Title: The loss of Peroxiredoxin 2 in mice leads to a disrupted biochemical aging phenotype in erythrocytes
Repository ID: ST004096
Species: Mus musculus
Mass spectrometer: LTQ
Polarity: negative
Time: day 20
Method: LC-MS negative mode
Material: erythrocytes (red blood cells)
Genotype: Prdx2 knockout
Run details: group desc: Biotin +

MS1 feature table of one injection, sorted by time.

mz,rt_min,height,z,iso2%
338.5,2.35,9.5e2,-,-
196.0,2.36,1.7e3,-,-
383.1,2.36,1.0e3,-,-
270.2,2.37,3.0e3,-,-
120.3,2.37,2.8e3,-,-
250.8,2.37,2.6e3,-,-
272.2,2.37,1.4e3,-,-
228.3,2.38,2.0e3,-,-
266.5,2.39,1.4e3,-,-
202.2,2.39,1.3e3,-,-
350.7,2.39,1.2e3,-,-
265.0,2.39,9.2e2,-,-
316.7,2.39,2.7e3,-,-
485.1,2.39,1.2e3,-,-
327.1,2.39,1.0e3,-,-
250.1,2.39,1.0e3,-,-
295.3,2.40,1.2e3,-,-
299.2,2.41,1.0e3,-,-
421.4,2.41,9.3e2,-,-
275.1,2.42,1.2e3,-,-
372.7,2.42,1.1e3,-,-
328.7,2.42,1.0e3,-,-
350.2,2.42,9.8e2,-,-
476.1,2.43,1.7e3,1,-
238.1,2.45,2.5e3,-,-
206.2,2.45,1.8e3,-,-
285.2,2.45,1.0e3,-,-
560.8,2.46,7.2e3,1,8
280.2,2.46,3.0e3,-,-
279.2,2.47,8.1e3,-,-
580.9,2.47,2.1e3,1,-
282.4,2.47,1.7e3,-,-
602.9,2.47,1.5e3,1,-
583.1,2.47,1.5e3,-,-
464.8,2.47,1.0e3,-,-
329.2,2.48,1.1e3,-,-
267.1,2.48,1.1e3,-,-
192.2,2.49,9.7e2,-,-
315.5,2.49,9.3e2,-,-
250.4,2.49,2.2e3,-,-
272.1,2.49,1.8e3,-,-
273.0,2.49,1.0e3,-,-
418.2,2.49,9.3e2,-,-
126.2,2.50,9.6e3,-,-
301.1,2.50,1.0e3,-,-
275.1,2.51,1.7e3,-,-
236.2,2.51,9.2e2,-,-
312.2,2.52,1.2e3,-,-
244.2,2.53,1.4e3,-,-
427.2,2.53,1.2e3,-,-
148.1,2.54,3.7e3,-,-
274.6,2.54,9.2e2,-,-
216.2,2.55,1.0e3,-,-
228.2,2.55,1.4e3,-,-
204.3,2.56,9.3e2,-,-
433.7,2.57,1.2e3,-,-
356.8,2.59,1.5e3,-,-
313.3,2.59,1.4e3,-,-
250.2,2.59,1.4e3,-,-
558.0,2.59,1.3e3,1,-
457.6,2.60,1.2e3,1,-
258.5,2.60,9.5e2,-,-
120.4,2.61,4.0e3,-,-
364.2,2.62,1.6e3,-,-
144.3,2.62,2.5e3,-,-
170.2,2.62,1.7e3,-,-
326.9,2.62,1.1e3,-,-
240.2,2.62,9.5e2,-,-
266.9,2.63,1.4e3,-,-
573.9,2.63,1.2e3,1,-
389.1,2.64,2.8e3,-,-
156.4,2.64,1.6e3,-,-
296.3,2.64,1.3e3,-,-
440.3,2.64,9.4e2,-,-
303.1,2.65,1.1e3,1,-
194.2,2.65,2.7e3,-,-
328.5,2.65,1.5e3,-,-
439.2,2.65,1.0e3,-,-
356.4,2.65,9.6e2,-,-
286.3,2.65,9.5e2,-,-
311.6,2.66,9.4e2,-,-
286.8,2.67,2.5e3,-,-
225.1,2.67,2.0e3,-,-
246.9,2.67,1.6e3,-,-
350.4,2.67,1.4e3,1,-
373.3,2.67,1.2e3,-,-
418.3,2.67,1.2e3,-,-
300.8,2.67,9.4e2,-,-
266.3,2.68,1.0e3,-,-
389.6,2.68,9.6e2,-,-
417.4,2.69,1.2e3,-,-
341.0,2.69,9.7e2,-,-
252.1,2.69,9.3e2,-,-
418.6,2.70,1.0e3,-,-
267.1,2.71,1.7e3,-,-
237.1,2.71,1.5e3,-,-
187.1,2.72,4.9e3,-,-
328.7,2.72,1.9e3,-,-
260.0,2.73,9.9e2,-,-
367.1,2.74,1.6e3,-,-
272.3,2.74,1.2e3,-,-
544.1,2.74,1.0e3,1,-
220.1,2.74,9.8e2,-,-
374.5,2.74,9.6e2,-,-
368.1,2.74,9.5e2,-,-
226.2,2.75,9.8e2,-,-
238.1,2.75,4.0e3,-,-
203.1,2.75,3.4e3,-,-
298.5,2.75,1.5e3,-,-
233.1,2.75,1.3e3,-,-
374.0,2.75,1.2e3,-,-
249.2,2.75,1.2e3,-,-
460.1,2.76,2.9e3,1,-
312.4,2.76,1.9e3,-,-
417.1,2.77,9.8e2,-,-
216.2,2.77,9.6e2,-,-
177.1,2.78,5.2e3,-,-
334.6,2.78,2.2e3,-,-
506.6,2.78,1.5e3,-,-
274.3,2.78,9.7e2,-,-
243.1,2.78,2.1e3,-,-
350.6,2.78,1.5e3,-,-
334.1,2.78,1.4e3,-,-
192.1,2.78,1.2e3,-,-
397.0,2.78,9.5e2,-,-
462.3,2.78,9.5e2,-,-
210.1,2.79,1.3e3,-,-
204.2,2.79,1.2e3,-,-
228.8,2.80,7.8e3,-,-
191.1,2.80,3.5e3,-,-
333.5,2.80,1.4e3,-,-
356.6,2.80,1.0e3,-,-
440.2,2.80,9.5e2,-,-
282.3,2.81,1.8e3,-,-
286.7,2.81,1.4e3,-,-
434.4,2.81,1.3e3,-,-
258.8,2.81,1.1e3,-,-
237.1,2.81,1.1e3,-,-
252.3,2.81,9.4e2,-,-
413.3,2.82,4.7e3,1,-
435.2,2.82,1.2e3,-,-
356.8,2.82,1.2e3,-,-
558.8,2.83,6.3e3,1,-
561.0,2.83,2.7e3,1,-
581.0,2.83,9.6e2,1,-
250.8,2.84,3.2e3,-,-
583.1,2.84,1.2e3,-,-
412.6,2.84,1.2e3,-,-
328.4,2.85,1.6e3,-,-
329.6,2.85,9.2e2,-,-
316.4,2.86,1.5e3,-,-
365.3,2.87,1.5e3,-,-
315.9,2.87,1.4e3,-,-
574.1,2.87,1.1e3,-,-
327.3,2.87,1.0e3,-,-
328.9,2.87,9.8e2,-,-
365.6,2.88,1.8e3,-,-
470.4,2.88,1.5e3,-,-
310.4,2.88,1.1e3,-,-
641.1,2.88,1.1e3,-,-
174.1,2.88,1.0e3,-,-
270.0,2.88,7.8e3,1,29
258.2,2.88,2.8e3,-,-
216.2,2.88,1.8e3,-,-
385.1,2.88,1.7e3,-,-
296.5,2.88,1.0e3,-,-
642.8,2.88,9.4e2,-,-
244.9,2.89,8.3e3,-,-
257.3,2.89,3.9e3,-,-
468.6,2.89,3.7e3,-,-
223.1,2.89,3.0e3,-,-
620.8,2.89,2.3e3,-,-
333.0,2.89,2.0e3,-,-
338.4,2.89,1.8e3,-,-
470.7,2.89,1.8e3,-,-
435.2,2.89,1.7e3,-,-
220.3,2.89,1.5e3,-,-
298.2,2.89,1.5e3,-,-
643.9,2.89,1.5e3,-,-
315.3,2.89,1.4e3,-,-
296.2,2.89,1.3e3,-,-
293.1,2.89,1.2e3,-,-
622.2,2.89,1.0e3,-,-
369.8,2.89,1.0e3,-,-
273.2,2.89,9.7e2,-,-
471.5,2.89,9.5e2,-,-
245.8,2.90,9.4e3,1,-
215.1,2.90,4.5e3,-,-
820.9,2.90,2.2e3,-,-
441.5,2.90,2.0e3,-,-
217.2,2.90,1.8e3,-,-
140.2,2.90,1.7e3,-,-
323.3,2.90,1.5e3,-,-
224.2,2.90,1.4e3,-,-
218.2,2.90,1.2e3,-,-
656.8,2.90,1.0e3,-,-
419.1,2.90,1.2e4,1,-
421.1,2.90,7.9e3,1,27
120.4,2.90,4.7e3,-,-
641.9,2.90,2.6e3,-,-
436.9,2.90,1.8e3,-,-
332.2,2.90,1.5e3,-,-
442.3,2.90,1.4e3,-,-
287.4,2.90,1.1e3,-,-
284.2,2.91,3.5e3,-,-
639.9,2.91,2.8e3,-,-
222.4,2.91,1.7e3,-,-
268.3,2.91,1.2e3,-,-
387.2,2.91,9.9e2,-,-
502.6,2.93,1.5e3,-,-
293.7,2.93,1.2e3,-,-
494.9,2.93,1.1e3,-,-
178.1,2.93,9.4e3,-,-
204.1,2.93,1.3e3,-,-
241.2,2.94,3.8e3,-,-
413.3,2.94,3.7e3,1,-
274.6,2.94,1.2e3,-,-
160.3,2.95,1.8e3,-,-
373.3,2.96,1.4e3,-,-
228.3,2.96,3.0e3,-,-
265.1,2.96,1.2e3,-,-
330.5,2.97,1.9e3,-,-
249.3,2.98,9.8e2,-,-
458.1,2.99,1.1e3,-,-
189.1,2.99,4.0e3,-,-
339.1,2.99,1.2e3,-,-
293.2,2.99,9.9e2,-,-
424.5,2.99,9.5e2,-,-
247.1,2.99,9.4e2,-,-
174.2,3.00,1.3e3,-,-
156.1,3.01,1.2e3,-,-
265.1,3.02,1.1e3,-,-
442.8,3.02,1.0e3,-,-
350.1,3.02,1.0e3,-,-
268.2,3.03,1.9e3,-,-
356.8,3.03,1.6e3,-,-
327.8,3.03,9.9e2,-,-
516.0,3.03,9.9e2,-,-
282.2,3.04,1.6e3,-,-
362.3,3.04,9.3e2,-,-
312.5,3.05,2.2e3,-,-
242.6,3.05,1.7e3,-,-
259.0,3.05,1.5e3,-,-
372.6,3.05,1.4e3,-,-
350.7,3.05,1.2e3,-,-
418.7,3.05,1.1e3,-,-
556.0,3.06,1.1e3,-,-
228.9,3.06,8.0e3,-,-
267.1,3.06,1.7e3,-,-
250.2,3.06,1.2e3,-,-
286.8,3.07,1.7e3,-,-
418.2,3.07,1.3e3,-,-
525.4,3.08,9.4e2,-,-
250.8,3.09,3.7e3,-,-
334.6,3.09,2.5e3,-,-
440.4,3.09,1.4e3,-,-
494.0,3.09,1.3e3,-,-
394.1,3.09,9.4e2,-,-
228.1,3.09,8.3e3,-,-
462.2,3.09,7.1e3,1,21
444.2,3.09,1.2e3,1,-
309.5,3.09,1.2e3,-,-
484.1,3.09,1.0e3,-,-
286.4,3.10,1.2e3,-,-
505.8,3.10,1.0e3,-,-
385.1,3.11,1.6e3,-,-
411.7,3.11,1.3e3,-,-
386.1,3.11,1.1e3,1,-
356.3,3.11,9.6e2,-,-
311.2,3.12,3.3e3,-,-
409.8,3.12,1.3e3,-,-
287.8,3.12,5.9e3,1,-
304.8,3.13,9.5e3,-,-
508.9,3.13,7.0e3,1,-
485.9,3.13,6.7e3,-,-
289.8,3.13,5.8e3,1,-
280.0,3.13,4.8e3,-,-
507.0,3.13,4.6e3,1,-
511.0,3.13,3.2e3,1,-
773.7,3.13,2.4e3,1,-
301.3,3.13,1.8e3,-,-
300.5,3.13,1.2e3,-,-
771.7,3.13,1.0e3,-,-
260.0,3.13,9.5e2,-,-
429.0,3.13,9.3e2,-,-
278.1,3.14,5.3e3,-,-
343.8,3.14,1.4e3,-,-
249.1,3.14,1.1e3,-,-
775.8,3.14,1.1e3,1,-
327.9,3.14,6.1e3,-,-
325.8,3.14,4.8e3,-,-
316.6,3.14,2.6e3,-,-
327.1,3.14,2.1e3,-,-
592.6,3.14,1.8e3,-,-
341.8,3.14,1.7e3,-,-
410.9,3.14,1.4e3,-,-
590.5,3.14,1.2e3,-,-
647.2,3.15,1.4e3,1,-
341.1,3.15,1.0e3,-,-
363.3,3.15,9.3e2,-,-
385.1,3.17,2.0e3,-,-
330.6,3.17,1.5e3,-,-
526.0,3.17,1.1e3,-,-
388.2,3.17,1.0e3,-,-
298.4,3.18,1.2e3,-,-
344.9,3.19,9.7e2,-,-
396.2,3.19,9.2e2,-,-
120.4,3.20,3.3e3,-,-
328.8,3.20,2.0e3,-,-
263.0,3.20,1.1e3,-,-
326.4,3.20,1.1e3,-,-
237.1,3.20,1.1e3,-,-
394.8,3.20,1.0e3,-,-
299.3,3.21,1.4e3,-,-
350.2,3.21,1.3e3,-,-
462.2,3.21,1.2e4,1,14
266.8,3.21,1.4e3,-,-
313.3,3.21,9.6e2,-,-
316.8,3.22,2.9e3,-,-
267.2,3.22,1.8e3,-,-
272.9,3.22,1.1e3,-,-
420.9,3.22,1.1e3,-,-
211.1,3.23,3.4e3,-,-
411.4,3.23,9.8e2,-,-
206.3,3.24,1.4e3,-,-
417.2,3.24,1.4e3,-,-
351.0,3.24,9.2e2,-,-
160.4,3.24,1.7e3,-,-
418.2,3.24,1.4e3,-,-
246.9,3.24,1.3e3,-,-
309.1,3.24,1.2e3,-,-
691.5,3.24,9.9e2,1,-
111.2,3.26,2.7e3,-,-
330.9,3.26,1.2e3,-,-
467.1,3.26,1.1e3,-,-
234.2,3.26,1.1e3,-,-
371.1,3.26,1.0e3,-,-
144.3,3.27,2.6e3,-,-
250.2,3.27,1.7e3,-,-
258.7,3.27,1.6e3,-,-
372.6,3.27,1.1e3,-,-
455.3,3.27,1.1e3,-,-
501.8,3.27,9.8e2,-,-
197.0,3.27,7.4e3,-,-
202.2,3.27,2.1e3,-,-
300.5,3.27,1.2e3,-,-
192.1,3.28,1.6e3,-,-
352.9,3.28,1.5e3,-,-
329.4,3.28,1.2e3,-,-
332.6,3.28,1.1e3,-,-
373.5,3.28,9.8e2,-,-
280.3,3.28,9.2e2,-,-
331.4,3.29,1.1e3,-,-
204.3,3.29,1.0e3,-,-
475.2,3.29,1.0e3,-,-
290.7,3.29,1.0e3,-,-
367.0,3.29,9.9e2,-,-
558.7,3.29,9.4e2,1,-
240.0,3.30,4.1e3,-,-
539.8,3.30,1.3e3,-,-
417.7,3.30,1.2e3,-,-
325.8,3.30,9.8e2,-,-
374.6,3.30,9.6e2,-,-
492.0,3.31,2.0e3,1,-
272.3,3.31,1.4e3,-,-
408.1,3.31,9.2e2,-,-
373.1,3.31,2.4e3,-,-
526.1,3.31,1.6e3,-,-
341.1,3.32,9.9e2,-,-
469.3,3.32,9.8e2,-,-
244.9,3.33,5.3e3,-,-
313.3,3.33,1.3e3,-,-
361.0,3.33,1.0e3,-,-
443.6,3.33,9.5e2,-,-
156.3,3.34,1.9e3,-,-
309.2,3.34,1.4e3,-,-
238.8,3.34,1.4e3,-,-
396.1,3.34,1.1e3,-,-
540.2,3.34,1.0e3,-,-
326.9,3.34,9.4e2,-,-
269.2,3.35,8.8e3,-,-
271.1,3.35,3.4e3,-,-
328.4,3.35,2.2e3,-,-
524.1,3.35,1.4e3,-,-
293.3,3.35,9.5e2,-,-
330.5,3.36,2.0e3,-,-
224.2,3.36,1.3e3,-,-
208.1,3.37,5.1e3,-,-
479.5,3.37,1.0e3,-,-
422.2,3.37,1.0e3,-,-
254.3,3.37,1.0e4,-,-
462.3,3.37,1.5e3,-,-
420.7,3.37,1.4e3,-,-
335.7,3.37,1.3e3,-,-
416.7,3.37,9.5e2,-,-
286.8,3.38,1.6e3,-,-
142.2,3.39,4.8e3,-,-
316.5,3.39,1.7e3,-,-
373.6,3.39,1.2e3,-,-
622.2,3.39,1.2e3,-,-
